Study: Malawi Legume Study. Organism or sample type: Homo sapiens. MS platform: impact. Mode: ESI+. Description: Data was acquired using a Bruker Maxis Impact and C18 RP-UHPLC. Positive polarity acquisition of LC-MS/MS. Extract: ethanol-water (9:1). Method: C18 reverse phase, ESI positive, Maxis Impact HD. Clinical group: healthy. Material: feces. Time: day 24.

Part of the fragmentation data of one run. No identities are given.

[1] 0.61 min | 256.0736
peaks = {256.070: 51, 210.111: 7, 158.008: 7, 157.014: 19, 156.011: 100, 108.042: 12, 101.072: 26, 100.025: 7, 99.050: 7, 92.053: 8}

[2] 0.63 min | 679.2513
peaks = {560.982: 3, 366.143: 25, 365.134: 100, 365.062: 5, 338.105: 3, 337.103: 22, 337.057: 4, 337.019: 4, 337.002: 3, 276.067: 3}

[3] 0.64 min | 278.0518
peaks = {278.053: 43, 259.128: 7, 256.121: 8, 223.126: 7, 223.083: 9, 136.075: 100, 133.021: 7, 118.068: 10, 116.069: 51, 104.049: 7}

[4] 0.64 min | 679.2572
peaks = {591.398: 7, 434.462: 5, 417.443: 5, 367.371: 5, 367.145: 7, 366.139: 32, 365.136: 100, 338.111: 17, 337.103: 77, 276.185: 5}

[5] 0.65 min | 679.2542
peaks = {550.967: 3, 374.955: 3, 367.153: 3, 366.139: 29, 365.824: 5, 365.136: 100, 338.110: 7, 337.105: 54, 271.990: 3, 177.218: 3}

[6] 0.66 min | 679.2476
peaks = {617.007: 3, 597.231: 4, 579.209: 5, 428.500: 3, 366.140: 32, 365.136: 100, 365.062: 6, 338.104: 16, 337.101: 45, 157.079: 3}

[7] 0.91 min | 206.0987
peaks = {189.076: 13, 188.070: 100, 170.061: 4, 159.092: 6, 146.060: 33, 145.031: 3, 144.080: 10, 143.072: 3, 132.080: 4, 118.064: 16}

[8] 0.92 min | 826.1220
peaks = {644.018: 7, 623.034: 13, 622.028: 100, 484.949: 9, 475.170: 7, 360.038: 8, 205.097: 22, 203.050: 10, 188.071: 18, 159.091: 10}

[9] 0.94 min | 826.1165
peaks = {623.030: 40, 622.023: 100, 520.244: 13, 505.723: 13, 409.915: 11, 393.965: 14, 337.113: 11, 205.096: 38, 188.068: 42, 142.945: 13}

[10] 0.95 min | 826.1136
peaks = {730.922: 9, 622.027: 100, 616.595: 9, 511.819: 8, 415.963: 11, 287.946: 9, 205.098: 23, 188.072: 23, 186.958: 9, 131.073: 9}

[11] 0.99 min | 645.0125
peaks = {645.017: 100, 542.981: 20, 522.835: 16, 430.205: 16, 378.932: 15, 345.050: 18, 340.973: 15, 337.103: 88, 315.117: 19, 149.059: 49}

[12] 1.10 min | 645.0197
peaks = {645.012: 89, 542.000: 39, 505.519: 36, 455.431: 32, 439.015: 40, 368.900: 43, 312.004: 33, 282.073: 35, 221.047: 40, 149.057: 100}
